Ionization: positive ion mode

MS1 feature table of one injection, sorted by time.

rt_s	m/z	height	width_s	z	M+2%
980	465.407	1.1e2	8	-	-
980	587.515	1.0e2	4	-	-
980	380.318	9.8e1	23	-	-
980	443.330	9.4e1	31	-	-
980	469.442	9.3e1	11	-	-
980	501.399	8.5e1	11	-	-
980	684.623	7.9e1	4	-	-
980	541.418	6.4e1	4	-	-
980	672.509	5.8e1	9	-	-
980	612.619	5.7e1	4	-	-
980	969.637	4.7e1	4	-	-
980	381.320	4.3e1	11	-	-
980	702.531	1.2e2	7	-	-
980	425.367	1.0e2	6	-	-
980	629.553	9.1e1	3	-	-
980	623.621	9.1e1	3	-	-
980	484.481	8.2e1	4	-	-
980	377.290	7.6e1	4	-	-
980	371.269	5.7e1	5	-	-
980	716.690	5.7e1	6	-	-
980	349.289	4.9e1	9	-	-
981	445.318	1.4e2	12	-	-
981	920.663	1.4e2	8	-	-
981	585.479	1.0e2	6	-	-
981	654.577	1.0e2	4	-	-
981	925.623	1.0e2	6	-	-
981	569.573	9.4e1	13	-	-
981	921.684	7.4e1	9	-	-
981	655.564	7.1e1	6	-	-
981	570.575	6.5e1	3	-	-
981	514.417	6.4e1	4	-	-
981	397.335	6.4e1	8	-	-
981	363.282	5.6e1	5	-	-
981	355.294	5.6e1	8	-	-
981	389.281	4.8e1	19	-	-
981	338.341	4.1e1	11	-	-
981	746.544	8.1e1	4	-	-
981	426.394	7.6e1	20	-	-
981	716.549	5.1e1	6	-	-
981	407.330	5.0e1	3	-	-
981	472.477	3.4e1	7	-	-
982	656.574	1.4e2	5	-	-
982	498.392	1.3e2	25	-	-
982	519.444	1.2e2	3	-	-
982	637.604	1.2e2	5	-	-
982	465.399	1.1e2	14	-	-
982	481.432	1.1e2	13	-	-
982	449.377	1.0e2	13	-	-
982	712.614	9.3e1	4	-	-
982	469.365	9.1e1	6	-	-
982	597.483	6.9e1	12	-	-
982	644.470	6.1e1	10	-	-
982	514.522	5.8e1	6	-	-
982	381.313	5.0e1	6	-	-
982	102.075	3.6e1	12	-	-
982	738.643	3.6e1	4	-	-
982	644.597	1.4e2	4	-	-
982	539.511	1.4e2	6	-	-
982	609.595	1.2e2	6	-	-
982	450.393	1.2e2	17	-	-
982	631.576	1.1e2	7	-	-
982	556.565	8.6e1	21	-	-
982	469.351	7.3e1	8	-	-
982	659.497	7.1e1	6	-	-
982	352.304	5.6e1	6	-	-
982	500.512	5.3e1	6	-	-
982	730.681	4.2e1	3	-	-
983	881.593	1.4e2	5	1	-
983	629.535	1.2e2	3	-	-
983	491.419	1.1e2	5	-	-
983	451.387	1.1e2	32	-	-
983	543.442	9.6e1	6	-	-
983	726.628	9.1e1	4	-	-
983	699.580	8.9e1	6	-	-
983	433.347	6.5e1	9	-	-
983	598.616	5.3e1	4	-	-
983	679.668	5.1e1	7	-	-
983	420.354	4.9e1	11	-	-
983	406.335	3.5e1	2	-	-
983	423.349	1.2e2	38	-	-
983	490.429	1.1e2	6	-	-
983	502.424	9.8e1	5	-	-
983	488.403	9.5e1	6	-	-
983	659.623	7.1e1	4	-	-
983	433.338	6.0e1	13	-	-
984	335.276	1.2e2	51	-	-
984	575.514	1.1e2	4	-	-
984	505.441	1.1e2	5	-	-
984	517.432	1.1e2	13	-	-
984	411.357	7.8e1	12	-	-
984	666.667	6.7e1	4	-	-
984	103.958	5.5e1	87	-	-
984	353.291	4.1e1	4	-	-
984	662.634	1.6e2	18	-	-
984	455.393	1.4e2	3	-	-
984	698.609	1.0e2	7	-	-
984	462.398	9.3e1	5	-	-
984	367.304	8.0e1	41	-	-
984	514.424	7.9e1	8	-	-
984	419.337	7.5e1	4	-	-
